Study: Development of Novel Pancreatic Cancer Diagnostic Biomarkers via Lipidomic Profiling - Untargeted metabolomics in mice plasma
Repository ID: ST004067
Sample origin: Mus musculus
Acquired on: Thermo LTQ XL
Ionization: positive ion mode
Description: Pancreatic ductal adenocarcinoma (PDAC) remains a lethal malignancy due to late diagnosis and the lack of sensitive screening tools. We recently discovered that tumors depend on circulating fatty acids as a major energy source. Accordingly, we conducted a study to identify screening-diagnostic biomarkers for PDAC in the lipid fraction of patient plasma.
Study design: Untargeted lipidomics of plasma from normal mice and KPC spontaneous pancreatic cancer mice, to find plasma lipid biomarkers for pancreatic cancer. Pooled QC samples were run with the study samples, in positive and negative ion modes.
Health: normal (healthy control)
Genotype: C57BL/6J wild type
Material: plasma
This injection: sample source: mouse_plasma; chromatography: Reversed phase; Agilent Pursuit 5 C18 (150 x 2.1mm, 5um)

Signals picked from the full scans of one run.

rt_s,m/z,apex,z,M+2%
4,152.946,3.0e5,-,-
14,280.161,3.0e5,-,-
22,152.946,3.1e5,-,-
29,152.946,3.4e5,-,-
29,280.161,3.0e5,-,-
35,280.161,2.8e5,-,-
47,152.946,3.3e5,-,-
53,280.161,3.3e5,-,-
57,152.946,3.2e5,-,-
57,205.085,4.2e5,-,-
60,195.035,4.1e5,-,-
68,83.046,2.1e6,-,-
69,204.055,1.6e6,-,-
70,203.051,2.6e7,-,-
70,219.025,2.8e6,-,-
70,158.963,2.2e6,-,-
70,90.976,1.4e6,-,-
70,225.033,1.4e6,-,-
71,226.950,2.4e6,-,-
71,140.067,3.3e6,-,-
72,301.140,4.0e6,-,-
72,281.171,1.7e6,-,-
73,217.103,5.6e6,-,-
73,261.129,5.1e6,-,-
73,115.036,2.1e6,-,-
73,104.106,1.2e6,-,-
73,185.041,1.0e6,-,-
73,275.145,9.7e5,-,-
74,118.086,2.1e6,-,-
75,135.002,4.3e6,-,-
75,231.119,8.8e5,-,-
76,157.083,1.5e6,-,-
76,216.922,9.9e5,-,-
79,132.101,6.4e6,-,-
79,166.085,1.7e6,-,-
79,245.135,1.3e6,-,-
79,333.187,1.2e6,-,-
79,289.161,1.3e6,-,-
80,347.202,1.1e6,-,-
80,303.176,1.0e6,-,-
